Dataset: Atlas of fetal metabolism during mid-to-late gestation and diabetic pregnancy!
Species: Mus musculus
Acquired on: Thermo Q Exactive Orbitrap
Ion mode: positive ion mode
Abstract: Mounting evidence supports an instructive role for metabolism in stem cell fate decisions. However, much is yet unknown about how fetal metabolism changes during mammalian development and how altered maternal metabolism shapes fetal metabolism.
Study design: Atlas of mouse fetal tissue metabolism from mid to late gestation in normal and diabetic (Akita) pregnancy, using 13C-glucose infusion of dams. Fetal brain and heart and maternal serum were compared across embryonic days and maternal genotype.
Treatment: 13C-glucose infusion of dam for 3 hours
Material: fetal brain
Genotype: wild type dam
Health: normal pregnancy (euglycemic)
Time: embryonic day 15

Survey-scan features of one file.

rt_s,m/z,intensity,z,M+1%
1084,156.945,2.2e4,-,-
1084,258.884,2.0e4,-,-
1084,300.841,1.6e4,-,-
1084,211.957,1.4e4,-,-
1084,394.845,1.1e4,-,-
1084,112.931,1.1e4,-,-
1084,235.957,1.0e4,-,-
1084,196.878,9.3e3,-,-
1084,200.935,8.0e3,-,-
1084,218.042,7.5e3,-,-
1084,212.941,7.1e3,-,-
1084,406.801,6.1e3,-,-
1084,260.882,5.4e3,-,-
1084,350.847,5.1e3,-,-
1088,209.069,6.3e4,1,9
1088,136.946,2.9e4,-,-
1088,178.903,2.8e4,-,-
1088,142.026,2.6e4,-,-
1088,289.933,1.6e4,-,-
1088,219.929,1.5e4,-,-
1088,234.922,1.0e4,-,-
1088,222.917,1.0e4,-,-
1088,290.917,8.4e3,-,-
1088,278.912,6.3e3,-,-
1088,454.812,5.8e3,-,-
1088,228.006,5.7e3,-,-
1088,161.092,4.2e3,-,-
1091,202.918,3.9e4,1,13
1091,242.910,1.5e4,-,-
1091,356.889,1.1e4,-,-
1091,158.922,1.0e4,-,-
1091,312.899,9.9e3,-,-
1091,250.891,9.5e3,-,-
1091,180.904,8.3e3,-,-
1091,175.119,7.9e3,-,-
1091,308.881,7.8e3,-,-
1091,266.907,6.7e3,-,-
1091,312.891,4.7e3,-,-
1095,218.895,3.1e4,-,-
1095,284.867,1.1e4,-,-
1095,378.873,8.4e3,-,-
1095,390.876,8.1e3,-,-
1095,367.911,7.1e3,-,-
1095,152.924,5.9e3,-,-
1095,400.881,5.8e3,-,-
1095,156.981,4.7e3,-,-
1095,198.007,4.4e3,-,-
1095,313.933,4.3e3,-,-
1099,438.838,8.0e3,-,-
1099,434.867,7.6e3,-,-
1102,296.051,4.5e3,-,-
1102,138.055,3.8e3,-,-
1102,118.082,3.7e3,-,-
1105,168.946,3.2e4,-,-
1105,159.102,5.0e3,-,-
1105,198.112,4.8e3,-,-
1105,299.956,4.6e3,-,-
1113,128.953,7.6e4,-,-
1113,218.948,1.7e4,-,-
1113,258.928,5.3e3,-,-
1113,292.907,5.2e3,-,-
1113,185.154,3.9e3,-,-
1116,212.052,1.2e4,-,-
1116,268.893,1.0e4,-,-
1116,206.943,7.2e3,-,-
1116,126.053,6.0e3,-,-
1120,226.936,1.7e4,-,-
1120,164.930,1.0e4,-,-
1120,212.118,7.1e3,-,-
1120,234.917,6.3e3,-,-
1120,201.973,4.6e3,-,-
1120,118.091,3.7e3,-,-
1123,212.063,3.1e4,-,-
1127,195.005,4.1e3,-,-
1127,138.066,3.9e3,-,-
1127,200.201,3.6e3,-,-
1127,225.123,3.6e3,-,-
1130,186.944,4.5e4,-,-
1130,203.955,3.0e4,-,-
1130,212.139,1.1e4,-,-
1130,223.954,5.9e3,-,-
1130,180.964,5.0e3,-,-
1130,171.120,3.8e3,-,-
1130,153.050,3.7e3,-,-
1130,205.118,3.6e3,-,-
1130,175.108,3.4e3,-,-
1134,143.039,1.4e5,-,-
1134,120.972,4.3e4,-,-
1134,297.959,2.8e4,-,-
1134,184.961,6.7e3,-,-
1134,122.970,6.1e3,-,-
1137,280.983,6.2e3,-,-
1137,169.086,5.3e3,-,-
1137,214.939,3.8e3,-,-
1137,152.070,3.6e3,-,-
1141,212.126,3.5e4,-,-
1141,140.971,2.2e4,-,-
1141,142.948,1.9e4,-,-
1141,362.897,7.6e3,-,-
1141,274.959,7.3e3,-,-
1141,161.999,5.5e3,-,-
1141,220.177,4.6e3,-,-
1141,160.108,4.6e3,-,-
1141,161.050,4.5e3,-,-
1141,135.080,4.4e3,-,-
1141,260.943,3.6e3,-,-
1144,296.925,2.2e4,-,-
1144,228.950,9.6e3,-,-
1144,144.043,6.8e3,-,-
1144,106.972,6.1e3,-,-
1144,204.160,4.0e3,-,-
1148,212.061,4.8e4,-,-
1148,162.929,3.3e4,-,-
1148,198.962,7.6e3,-,-
1148,437.898,6.6e3,-,-
1148,384.904,6.3e3,-,-
1148,179.010,5.5e3,-,-
1148,392.286,4.2e3,-,-
1152,212.130,4.6e4,-,-
1152,340.915,1.5e4,-,-
1152,212.120,8.4e3,-,-
1152,422.863,7.4e3,-,-
1152,218.984,7.4e3,-,-
1152,262.938,6.8e3,-,-
1152,118.073,5.7e3,-,-
1152,278.927,5.1e3,-,-
1152,240.170,4.6e3,-,-
1152,103.087,4.0e3,-,-
1155,202.921,3.6e4,-,-
1155,405.199,4.7e3,-,-
1159,212.075,6.6e3,-,-
1162,180.044,3.4e4,-,-
1162,195.974,8.9e3,-,-
1162,360.901,5.0e3,-,-
1166,219.982,3.4e4,-,-
1166,306.928,6.1e3,-,-
1166,189.123,4.2e3,-,-
1166,232.118,4.1e3,-,-
1169,212.177,5.9e4,-,-
1169,212.128,4.5e4,-,-
1169,257.967,6.7e3,-,-
1169,118.100,5.8e3,-,-
1169,104.099,4.5e3,-,-
1169,160.108,3.7e3,-,-
1173,76.040,2.4e4,-,-
1173,321.912,6.0e3,-,-
1173,187.108,4.2e3,-,-
1176,212.105,4.0e4,-,-
1176,171.172,5.7e3,-,-
1176,171.120,4.6e3,-,-
1180,212.014,5.1e4,-,-
1180,225.123,4.3e3,-,-
1180,171.053,3.7e3,-,-
1183,212.131,1.8e4,-,-
1183,215.973,1.6e4,-,-
1183,89.071,6.5e3,-,-
1183,235.117,6.2e3,-,-
1183,212.068,5.7e3,-,-
1183,260.943,4.2e3,-,-
1183,112.076,3.9e3,-,-
1187,300.923,1.2e4,-,-
1187,123.007,7.0e3,-,-
1187,156.990,6.3e3,-,-
1187,297.947,4.6e3,-,-
1187,185.154,4.3e3,-,-
1187,370.233,4.2e3,-,-
1190,212.073,8.4e3,-,-
1190,406.887,6.5e3,-,-
1190,313.954,4.9e3,-,-
1190,279.093,4.2e3,-,-
1194,240.170,4.7e3,-,-
1194,538.838,4.1e3,-,-
1194,207.073,3.8e3,-,-
1201,212.011,4.7e4,-,-
1201,116.107,3.8e3,-,-
1204,261.945,8.5e3,-,-
1204,161.092,4.4e3,-,-
1204,204.159,4.3e3,-,-
1204,187.133,3.4e3,-,-
1208,222.946,7.4e3,-,-
1208,240.048,6.4e3,-,-
1208,206.102,4.8e3,-,-
1208,169.086,4.5e3,-,-
1208,84.045,3.8e3,-,-
1208,160.108,3.8e3,-,-
1208,155.118,3.5e3,-,-
1211,212.175,5.3e4,-,-
1211,359.921,9.7e3,-,-
1211,286.201,3.9e3,-,-
1215,72.081,3.9e4,-,-
1215,212.054,1.2e4,-,-
1215,235.977,5.4e3,-,-
1215,342.169,3.9e3,-,-
1218,89.108,1.7e5,1,5
1218,102.013,7.4e3,-,-
1218,188.092,5.6e3,-,-
1218,177.054,5.0e3,-,-
1218,154.086,3.9e3,-,-
1222,212.178,4.8e4,-,-
1222,133.097,1.9e4,-,-
1222,120.024,1.5e4,-,-
1222,300.194,4.6e3,-,-
1222,138.055,4.0e3,-,-
1222,392.286,4.0e3,-,-
1225,273.959,5.4e4,-,-
1225,162.070,1.2e4,-,-
1225,299.955,5.1e3,-,-
1225,101.071,4.3e3,-,-
1225,224.941,3.8e3,-,-
1229,212.063,4.3e4,-,-
1229,212.132,1.9e4,-,-
1229,335.906,5.3e3,-,-
1229,118.072,4.9e3,-,-
1229,178.993,4.3e3,-,-
1229,88.058,4.2e3,-,-
1229,216.159,4.0e3,-,-
1229,87.045,3.7e3,-,-
1232,274.943,1.6e4,-,-
1232,212.108,1.4e4,-,-
1232,112.051,4.1e3,-,-
1232,104.043,3.9e3,-,-
1232,268.103,3.7e3,-,-
1236,212.059,4.1e4,-,-
1236,155.990,8.0e3,-,-
1236,177.993,7.3e3,-,-
1236,319.929,5.1e3,-,-
1239,195.983,3.4e4,-,-
1239,251.978,2.3e4,-,-
1239,217.950,7.5e3,-,-
1239,199.014,4.8e3,-,-
1239,288.195,3.9e3,-,-
1242,198.001,3.4e4,-,-
1242,212.081,1.7e4,-,-
1242,223.980,6.4e3,-,-
1242,275.977,5.3e3,-,-
1242,195.005,4.6e3,-,-
1242,243.137,3.6e3,-,-
1246,119.040,1.2e5,-,-
1246,197.017,8.7e4,-,-
1246,142.005,2.1e4,-,-
1246,277.957,1.2e4,-,-
1246,212.115,8.9e3,-,-
1246,179.027,7.5e3,-,-
1246,153.091,5.4e3,-,-
1246,118.100,5.4e3,-,-
1246,187.133,3.6e3,-,-
1250,337.940,9.3e3,-,-
1250,124.004,7.7e3,-,-
1250,278.927,5.3e3,-,-
1250,143.011,4.9e3,-,-
1253,264.933,3.4e3,-,-
1256,212.063,4.1e4,-,-
1260,111.081,3.7e3,-,-
1263,171.053,4.3e3,-,-
1267,212.014,5.3e4,-,-
1267,178.968,1.4e4,-,-
1267,203.993,1.2e4,-,-
1267,375.924,8.0e3,-,-
1267,138.070,5.6e3,-,-
1267,342.169,4.3e3,-,-
1267,207.073,4.1e3,-,-
1267,289.958,4.0e3,-,-
1267,185.153,3.6e3,-,-
1270,188.175,5.5e4,1,11
1270,233.967,1.8e4,-,-
1270,269.004,1.6e4,-,-
1270,216.048,1.2e4,-,-
1270,212.070,7.3e3,-,-
1270,277.971,4.8e3,-,-
1270,201.030,4.2e3,-,-
1270,175.108,4.0e3,-,-
1274,294.025,7.3e3,-,-
1274,232.165,4.3e3,-,-
1274,145.086,3.9e3,-,-
1274,161.092,3.7e3,-,-
1274,299.305,3.5e3,-,-
1274,445.054,3.4e3,-,-
1277,165.070,7.8e3,-,-
1277,538.838,3.6e3,-,-
1281,212.011,4.3e4,-,-
1281,325.960,1.2e4,-,-
1281,183.098,7.4e3,-,-
1281,415.915,4.5e3,-,-
1284,223.050,6.2e3,-,-
1284,112.051,4.1e3,-,-
1284,80.025,4.1e3,-,-
1284,359.947,3.9e3,-,-
1284,127.075,3.7e3,-,-
1288,251.993,4.6e3,-,-
1288,198.123,4.5e3,-,-
1291,212.060,4.5e4,-,-
1291,196.967,1.0e4,-,-
1291,419.914,9.3e3,-,-
1291,159.101,4.5e3,-,-
1294,157.028,1.5e4,-,-
1298,173.017,3.3e4,-,-
1298,245.019,1.1e4,-,-
1298,198.016,5.5e3,-,-
1298,100.040,4.7e3,-,-
1298,176.128,4.6e3,-,-
1298,254.063,4.0e3,-,-
1298,103.123,3.7e3,-,-
1302,145.019,2.0e4,-,-
1302,263.960,6.7e3,-,-
1302,174.947,4.1e3,-,-
1302,224.941,3.9e3,-,-
1305,274.993,2.9e4,-,-
1305,124.041,1.3e4,-,-
1305,212.074,1.0e4,-,-
1305,142.052,7.5e3,-,-
1305,96.024,4.6e3,-,-
1305,174.076,4.5e3,-,-
1305,232.118,4.3e3,-,-
1308,260.997,1.1e4,-,-
1308,164.024,5.2e3,-,-
1312,174.001,2.9e4,-,-
1312,219.971,9.8e3,-,-
1312,174.013,8.2e3,-,-
1312,206.944,4.5e3,-,-
1312,101.071,4.2e3,-,-
1312,243.137,3.7e3,-,-
1315,163.029,1.8e4,-,-
1315,95.040,1.4e4,-,-
1315,143.048,9.9e3,-,-
1315,159.007,8.5e3,-,-
1315,118.006,6.4e3,-,-
1315,304.986,5.9e3,-,-
1315,189.123,4.4e3,-,-
1315,171.088,4.3e3,-,-
1319,121.019,2.4e4,-,-
1319,156.003,1.3e4,-,-
1319,212.054,1.2e4,-,-
1319,281.970,7.4e3,-,-
1319,341.937,7.2e3,-,-
1319,171.172,6.5e3,-,-
1319,191.027,5.7e3,-,-
1319,271.090,4.4e3,-,-
1322,212.126,3.6e4,-,-
1322,139.029,1.2e4,-,-
1322,203.006,1.0e4,-,-
1322,180.003,9.3e3,-,-
1322,259.962,7.5e3,-,-
1326,212.132,1.3e4,-,-
1326,162.045,1.1e4,-,-
1326,282.925,6.4e3,-,-
1326,181.031,3.6e3,-,-
1329,199.996,2.5e4,-,-
1329,199.980,1.1e4,-,-
1329,437.924,8.4e3,-,-
1329,217.007,5.9e3,-,-
1329,124.044,5.6e3,-,-
1329,297.948,5.5e3,-,-
1329,207.073,4.6e3,-,-
1329,406.887,4.5e3,-,-
1329,161.092,4.4e3,-,-
1332,97.992,4.7e4,-,-
1332,168.044,1.5e4,-,-
1332,182.029,6.4e3,-,-
1332,212.985,5.7e3,-,-
1332,200.932,4.9e3,-,-
1332,143.011,4.9e3,-,-
1332,275.956,4.1e3,-,-
1332,87.045,3.9e3,-,-
1332,415.916,3.9e3,-,-
1332,299.305,3.7e3,-,-
1332,445.054,3.6e3,-,-
1332,154.947,3.4e3,-,-
1332,131.081,3.2e3,-,-
1336,260.943,5.1e3,-,-
1339,212.063,4.4e4,-,-
1339,188.024,5.0e3,-,-
1339,342.169,4.3e3,-,-
1339,117.091,4.1e3,-,-
1339,205.118,3.8e3,-,-
1343,250.994,4.3e4,-,-
1343,247.983,2.2e4,-,-
1343,198.097,1.1e4,-,-
1343,282.972,1.1e4,-,-
1343,195.977,9.2e3,-,-
1343,125.019,6.7e3,-,-
1343,277.972,4.8e3,-,-
1343,183.027,4.6e3,-,-
1343,127.075,3.8e3,-,-
1346,135.067,4.0e4,-,-
1346,403.937,1.2e4,-,-
1346,178.993,5.1e3,-,-
1350,82.014,7.1e3,-,-
1350,180.086,6.6e3,-,-
1350,139.982,4.5e3,-,-
1350,84.045,4.4e3,-,-
1350,88.058,4.1e3,-,-
1353,166.046,1.0e5,1,12
1353,182.023,7.1e4,-,-
1353,141.051,6.7e4,-,-
1353,212.177,6.2e4,-,-
1353,240.998,1.0e4,-,-
1353,143.030,8.3e3,-,-
1353,116.002,7.8e3,-,-
1353,100.025,7.5e3,-,-
1353,196.039,5.5e3,-,-
